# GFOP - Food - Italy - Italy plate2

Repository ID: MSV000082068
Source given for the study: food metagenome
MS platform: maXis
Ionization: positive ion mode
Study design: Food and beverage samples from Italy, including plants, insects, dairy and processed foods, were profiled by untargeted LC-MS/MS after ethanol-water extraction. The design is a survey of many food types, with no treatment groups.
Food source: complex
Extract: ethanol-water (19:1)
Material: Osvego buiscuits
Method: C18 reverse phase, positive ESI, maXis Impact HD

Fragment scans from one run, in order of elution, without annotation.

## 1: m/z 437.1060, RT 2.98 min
  108.0441 0.21
  124.0858 0.23
  156.0123 0.26
  204.0444 0.34
  279.0916 0.57
  280.0948 0.18
  335.0464 0.46
  353.0601 0.37
  371.0709 1.00
  372.0737 0.20

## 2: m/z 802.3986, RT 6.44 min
  140.0719 0.11
  152.0723 0.16
  188.0913 0.10
  206.1030 0.10
  337.2741 0.92
  338.2800 0.16
  538.2934 0.21
  556.3030 1.00
  557.3085 0.35
  586.3126 0.18

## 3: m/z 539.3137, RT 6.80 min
  86.0967 0.04
  104.1070 0.31
  146.9816 0.14
  337.2057 0.03
  337.2745 0.14
  473.1997 0.05
  483.2476 1.00
  484.2515 0.15
  502.3304 0.08
  539.3152 0.05

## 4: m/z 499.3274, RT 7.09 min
  85.0288 0.05
  104.1059 0.21
  127.0392 0.06
  184.0736 1.00
  185.0764 0.12
  263.2389 0.10
  313.2729 0.05
  337.2715 0.19
  496.3384 0.14
  497.3430 0.11

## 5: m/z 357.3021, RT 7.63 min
  207.1000 0.07
  219.1015 0.70
  233.1191 0.10
  245.1197 0.05
  261.1490 0.21
  273.1500 0.09
  285.1511 0.12
  286.1537 0.05
  341.2117 1.00
  342.2147 0.19

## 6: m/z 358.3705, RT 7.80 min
  219.1012 1.00
  220.1038 0.09
  237.1120 0.04
  343.2283 0.11
  358.3678 0.12

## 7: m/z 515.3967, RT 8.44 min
  112.0283 0.29
  149.0100 0.17
  223.0476 0.28
  231.1427 0.48
  313.2058 0.23
  331.2158 0.47
  350.2574 1.00
  350.7603 0.41
  387.2424 0.39
  405.2501 0.15

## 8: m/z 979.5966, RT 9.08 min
  336.2598 0.01
  339.2927 0.01
  381.2955 0.01
  616.4907 0.01
  683.3601 0.02
  684.3712 0.01
  699.3620 0.02
  700.3493 0.01
  977.5698 0.02
  979.5950 1.00

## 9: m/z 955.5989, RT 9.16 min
  179.1429 0.13
  277.2165 0.45
  337.2734 0.85
  338.2779 0.24
  351.2525 0.58
  352.2568 0.15
  587.5465 0.22
  613.4824 1.00
  614.4866 0.41
  775.5358 0.11

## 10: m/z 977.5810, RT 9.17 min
  335.2545 0.02
  337.2748 0.04
  615.5043 0.02
  683.3613 0.03
  697.3379 0.02
  698.3337 0.02
  977.5796 1.00

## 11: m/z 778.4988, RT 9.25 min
  184.0753 0.05
  337.2700 0.06
  424.2217 0.05
  455.2197 0.10
  457.2318 1.00
  458.2350 0.17
  459.2389 0.05
  473.2264 0.04
  760.4916 0.19
  761.4739 0.10

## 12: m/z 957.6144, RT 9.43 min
  261.2198 0.08
  279.2317 0.23
  335.2594 0.10
  337.2739 1.00
  338.2759 0.22
  353.2689 0.33
  354.2724 0.07
  615.4976 0.35
  616.5006 0.16
  777.5505 0.08
